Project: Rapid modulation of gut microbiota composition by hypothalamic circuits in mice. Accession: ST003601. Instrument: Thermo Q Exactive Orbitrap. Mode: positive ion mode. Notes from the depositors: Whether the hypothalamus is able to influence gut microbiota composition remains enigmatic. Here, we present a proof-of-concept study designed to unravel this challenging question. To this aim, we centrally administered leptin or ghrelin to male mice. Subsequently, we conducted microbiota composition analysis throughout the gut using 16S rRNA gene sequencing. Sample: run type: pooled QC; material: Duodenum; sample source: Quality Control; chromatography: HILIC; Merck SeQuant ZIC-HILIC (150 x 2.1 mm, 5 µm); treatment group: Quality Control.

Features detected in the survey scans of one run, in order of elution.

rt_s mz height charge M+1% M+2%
128 551.285 4.7e5 - - -
128 164.074 3.6e5 - - -
128 461.271 3.5e5 - - -
128 790.639 2.5e5 - - -
128 818.671 2.3e5 1 48 -
128 342.202 1.6e5 - - -
128 141.004 1.5e5 - - -
128 466.316 9.8e4 - - -
128 595.380 9.4e4 - - -
128 832.686 7.2e4 1 67 -
128 483.343 6.5e4 - - -
131 291.100 9.0e5 - - -
131 408.293 6.3e5 - - -
131 884.543 5.0e5 1 53 26
131 139.112 4.0e5 - - -
131 762.608 2.9e5 - - -
131 278.211 2.5e5 - - -
131 389.185 1.6e5 - - -
131 540.425 1.6e5 1 34 -
131 402.169 1.6e5 - - -
131 650.389 1.3e5 1 53 -
131 441.270 1.3e5 - - -
131 520.332 9.8e4 - - -
131 229.154 7.8e4 - - -
131 860.543 7.7e4 - - -
131 158.081 5.6e4 - - -
131 109.072 4.9e4 - - -
131 95.063 4.9e4 - - -
131 147.984 4.5e4 - - -
131 880.589 3.3e4 - - -
131 222.149 2.6e4 - - -
134 74.096 1.0e6 - - -
134 526.323 3.9e5 1 24 -
134 176.074 3.5e5 - - -
134 597.306 3.0e5 1 30 -
134 83.040 2.0e5 - - -
134 344.181 8.1e4 - - -
134 180.081 7.3e4 - - -
134 429.234 6.1e4 - - -
134 364.186 6.0e4 - - -
134 288.155 5.8e4 - - -
134 117.074 5.7e4 - - -
134 81.025 4.8e4 - - -
134 170.096 3.8e4 - - -
134 514.323 3.3e4 - - -
134 108.057 3.3e4 - - -
134 521.512 3.0e4 - - -
134 420.332 3.0e4 - - -
138 141.102 3.4e5 - - -
138 332.181 3.3e5 1 10 -
138 320.127 2.5e5 - - -
138 286.176 2.3e5 - - -
138 250.093 2.3e5 - - -
138 329.153 1.7e5 - - -
138 158.096 8.8e4 - - -
138 246.097 7.1e4 - - -
138 148.097 5.6e4 - - -
138 226.118 5.6e4 - - -
138 385.272 3.8e4 - - -
138 162.095 3.3e4 - - -
138 357.355 3.2e4 - - -
138 478.263 3.2e4 - - -
138 167.081 2.6e4 - - -
141 413.275 8.1e5 1 19 -
141 836.543 7.6e5 1 44 -
141 217.118 6.7e5 - - -
141 357.213 4.3e5 1 15 -
141 496.312 4.2e5 1 24 -
141 427.255 3.5e5 - - -
141 838.556 3.0e5 1 40 18
141 272.160 2.3e5 - - -
141 340.230 2.3e5 - - -
141 261.144 2.0e5 - - -
141 234.079 1.3e5 - - -
141 445.265 1.3e5 - - -
141 282.119 1.0e5 - - -
141 251.106 8.6e4 - - -
141 145.097 7.9e4 - - -
141 126.091 6.8e4 - - -
141 366.175 5.3e4 - - -
141 85.076 5.1e4 - - -
141 156.138 3.6e4 - - -
141 374.163 3.3e4 - - -
144 248.114 3.3e5 - - -
144 258.145 2.1e5 - - -
144 162.076 1.3e5 - - -
144 358.197 1.2e5 - - -
144 392.191 9.4e4 - - -
144 176.092 6.3e4 - - -
144 583.290 5.4e4 - - -
144 448.253 4.6e4 - - -
144 117.102 3.1e4 - - -
148 399.260 4.9e5 1 25 -
148 359.192 4.5e5 1 19 -
148 180.088 3.4e5 - - -
148 161.092 1.7e5 - - -
148 376.218 1.4e5 - - -
148 480.277 1.3e5 - - -
148 486.292 1.3e5 - - -
148 544.313 1.1e5 - - -
148 388.153 8.2e4 - - -
148 287.160 7.0e4 - - -
148 450.269 4.6e4 - - -
148 564.358 4.6e4 - - -
148 242.139 3.0e4 - - -
151 123.085 1.1e6 - - -
151 256.129 3.8e5 - - -
151 112.087 2.6e5 - - -
151 136.087 2.4e5 - - -
151 137.082 1.9e5 - - -
151 124.087 1.9e5 - - -
151 122.071 1.8e5 - - -
151 140.082 1.7e5 - - -
151 151.097 1.5e5 - - -
151 434.238 1.2e5 - - -
151 138.103 1.1e5 - - -
151 482.329 1.1e5 - - -
151 165.113 1.0e5 - - -
151 110.071 8.8e4 - - -
151 111.092 8.7e4 - - -
151 557.361 7.8e4 - - -
151 154.097 7.4e4 - - -
151 223.169 7.4e4 - - -
151 98.071 7.4e4 - - -
151 540.338 6.6e4 - - -
151 573.356 6.1e4 - - -
151 327.166 6.1e4 - - -
151 125.107 5.7e4 - - -
151 155.081 5.0e4 - - -
151 169.097 4.7e4 - - -
151 770.568 3.9e4 - - -
151 152.082 3.9e4 - - -
154 529.294 5.7e5 1 33 -
154 104.107 3.9e5 - - -
154 147.076 2.5e5 - - -
154 788.543 2.3e5 1 45 -
154 484.313 1.9e5 - - -
154 790.558 1.3e5 1 55 27
154 524.344 1.2e5 - - -
154 202.107 9.7e4 - - -
154 185.092 9.5e4 - - -
154 337.273 4.9e4 - - -
154 346.143 3.9e4 - - -
154 512.267 3.8e4 - - -
154 385.208 3.2e4 - - -
154 626.388 2.8e4 - - -
158 403.218 1.1e6 1 16 -
158 118.086 7.9e5 - - -
158 292.121 4.3e5 - - -
158 371.228 3.9e5 1 19 -
158 512.308 2.9e5 - - -
158 276.101 2.9e5 - - -
158 321.111 2.8e5 - - -
158 226.143 2.1e5 - - -
158 207.057 1.7e5 - - -
158 344.217 1.6e5 - - -
158 146.027 1.6e5 - - -
158 420.245 1.3e5 - - -
158 442.265 1.3e5 - - -
158 212.164 1.2e5 - - -
158 303.155 1.0e5 - - -
158 431.249 9.9e4 - - -
158 375.169 9.8e4 - - -
158 318.165 8.9e4 - - -
158 284.160 8.5e4 - - -
158 534.309 7.5e4 - - -
158 505.232 6.1e4 - - -
158 348.147 5.8e4 - - -
158 397.243 5.7e4 - - -
158 742.538 5.4e4 - - -
158 315.137 5.0e4 - - -
158 150.034 4.2e4 - - -
158 167.089 4.2e4 - - -
158 202.130 2.7e4 - - -
161 102.091 6.3e5 - - -
161 189.087 4.8e5 - - -
161 83.058 4.5e5 - - -
161 173.085 4.1e5 - - -
161 513.298 2.6e5 1 28 -
161 139.050 1.2e5 - - -
161 340.259 1.0e5 - - -
161 411.260 9.6e4 - - -
161 746.569 9.4e4 1 55 -
161 114.055 8.8e4 - - -
161 666.384 8.1e4 - - -
161 282.082 6.8e4 - - -
161 309.075 6.6e4 - - -
161 263.084 5.2e4 - - -
161 348.184 4.6e4 - - -
161 234.134 3.9e4 - - -
161 87.055 3.8e4 - - -
161 97.040 3.2e4 - - -
164 433.240 3.3e5 - - -
164 510.328 2.8e5 1 33 -
164 152.054 1.8e5 - - -
164 430.295 1.4e5 - - -
164 448.305 1.4e5 - - -
164 367.153 1.1e5 - - -
164 294.082 6.5e4 - - -
164 628.405 5.6e4 - - -
